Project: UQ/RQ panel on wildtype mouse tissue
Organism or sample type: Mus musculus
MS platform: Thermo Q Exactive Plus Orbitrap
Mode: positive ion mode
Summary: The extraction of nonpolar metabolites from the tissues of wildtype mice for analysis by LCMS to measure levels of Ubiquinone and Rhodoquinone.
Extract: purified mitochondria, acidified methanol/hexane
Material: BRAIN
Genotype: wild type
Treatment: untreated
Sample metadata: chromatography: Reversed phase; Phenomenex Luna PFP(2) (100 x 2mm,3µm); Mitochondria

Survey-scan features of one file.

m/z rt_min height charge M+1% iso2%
902.571 10.07 2.3e5 - - -
814.527 10.08 1.6e5 - - -
607.504 10.11 1.7e5 - - -
748.527 10.13 8.5e6 1 48 -
766.536 10.13 4.2e6 - - -
797.594 10.13 3.2e5 - - -
814.552 10.16 1.6e5 - - -
767.541 10.16 1.9e6 - - -
626.522 10.17 2.6e5 - - -
789.625 10.21 2.2e5 - - -
789.623 10.24 2.0e5 - - -
787.605 10.24 1.9e5 - - -
625.518 10.25 5.7e5 - - -
885.553 10.27 1.9e5 - - -
788.616 10.28 4.8e5 - - -
775.545 10.30 2.0e6 - - -
902.577 10.32 3.0e5 - - -
789.621 10.32 2.1e5 - - -
772.603 10.33 1.5e5 - - -
774.542 10.34 4.1e6 - - -
903.586 10.35 1.6e5 - - -
789.646 10.37 2.2e5 - - -
772.602 10.41 1.4e5 - - -
789.623 10.43 1.8e5 - - -
789.623 10.47 1.9e5 - - -
789.646 10.50 2.0e5 - - -
789.622 10.54 1.9e5 - - -
804.585 10.58 1.7e5 - - -
716.524 10.58 3.4e5 - - -
789.646 10.59 2.2e5 - - -
717.526 10.59 1.5e5 - - -
789.622 10.66 1.8e5 - - -
789.645 10.66 1.8e5 - - -
789.622 10.68 1.9e5 - - -
789.622 10.75 1.8e5 - - -
778.542 10.76 6.7e5 - - -
779.544 10.79 3.0e5 - - -
725.531 10.83 1.4e6 - - -
724.528 10.85 3.2e6 - - -
762.605 10.85 5.5e5 - - -
772.512 10.87 2.7e5 - - -
763.615 10.88 1.7e5 - - -
609.524 10.88 1.7e5 - - -
902.573 10.89 2.0e5 - - -
750.543 10.94 5.6e6 1 47 -
806.455 10.98 1.4e5 - - -
763.568 10.98 1.9e5 - - -
772.532 11.05 2.3e5 - - -
772.512 11.05 2.3e5 - - -
762.567 11.08 7.0e5 - - -
788.614 11.10 3.9e5 - - -
787.608 11.12 1.8e5 - - -
787.597 11.14 1.7e5 - - -
787.608 11.15 1.7e5 - - -
763.543 11.17 3.7e5 - - -
762.567 11.20 7.8e5 - - -
763.563 11.26 3.0e5 - - -
763.576 11.40 2.7e5 - - -
